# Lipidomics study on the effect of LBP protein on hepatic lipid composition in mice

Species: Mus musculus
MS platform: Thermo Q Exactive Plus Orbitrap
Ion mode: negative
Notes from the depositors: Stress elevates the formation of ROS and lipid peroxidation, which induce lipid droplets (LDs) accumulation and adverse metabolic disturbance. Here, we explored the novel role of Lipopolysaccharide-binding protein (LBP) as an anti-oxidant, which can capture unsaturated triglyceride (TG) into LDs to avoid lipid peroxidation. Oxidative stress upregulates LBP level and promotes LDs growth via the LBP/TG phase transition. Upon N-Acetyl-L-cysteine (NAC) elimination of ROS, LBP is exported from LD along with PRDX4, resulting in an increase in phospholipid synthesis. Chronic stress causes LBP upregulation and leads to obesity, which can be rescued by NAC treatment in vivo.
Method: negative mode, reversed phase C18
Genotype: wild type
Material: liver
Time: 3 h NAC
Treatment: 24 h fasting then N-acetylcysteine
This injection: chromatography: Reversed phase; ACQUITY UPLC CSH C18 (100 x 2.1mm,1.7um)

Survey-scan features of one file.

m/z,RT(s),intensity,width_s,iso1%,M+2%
239.1650,87,2.1e5,10,-,-
363.2550,87,2.1e5,11,27,-
447.3116,87,1.6e5,14,-,-
261.9784,87,1.6e5,29,-,-
483.3134,87,1.4e5,7,-,-
470.1986,87,1.3e5,6,-,-
339.2540,87,7.5e4,6,-,-
285.2070,88,9.6e5,11,19,-
696.2927,88,6.2e5,8,37,-
531.2727,88,3.7e5,11,-,-
215.1649,88,2.1e5,11,-,-
454.2241,88,2.1e5,7,-,-
602.3038,88,1.6e5,7,-,-
277.1445,88,1.6e5,7,-,-
1179.6632,90,1.1e6,8,62,27
680.3183,90,9.2e5,10,38,-
315.2538,90,6.2e5,8,23,-
512.2990,90,4.9e5,13,-,-
477.2492,90,2.5e5,8,-,-
431.2283,90,2.3e5,7,-,-
319.1529,90,2.2e5,6,-,-
742.2885,90,1.6e5,6,-,-
475.3070,90,1.4e5,6,-,-
249.1493,90,1.4e5,15,-,-
691.3398,90,1.2e5,7,-,-
317.2120,91,7.0e5,16,-,-
474.2628,91,5.3e5,11,-,-
341.2122,91,3.2e5,10,-,-
653.3018,91,2.7e5,11,-,-
592.2664,92,1.1e6,11,34,-
608.2404,92,3.5e5,15,-,-
672.2926,92,2.9e5,7,-,-
704.3414,92,2.7e5,11,-,-
455.3285,92,2.6e5,7,-,-
334.0879,92,2.5e5,8,-,-
545.2712,92,1.9e5,7,-,-
1049.5645,94,1.1e6,9,50,-
395.1530,94,8.1e5,11,-,-
441.3118,94,3.4e5,13,-,-
327.2328,95,1.1e6,11,29,-
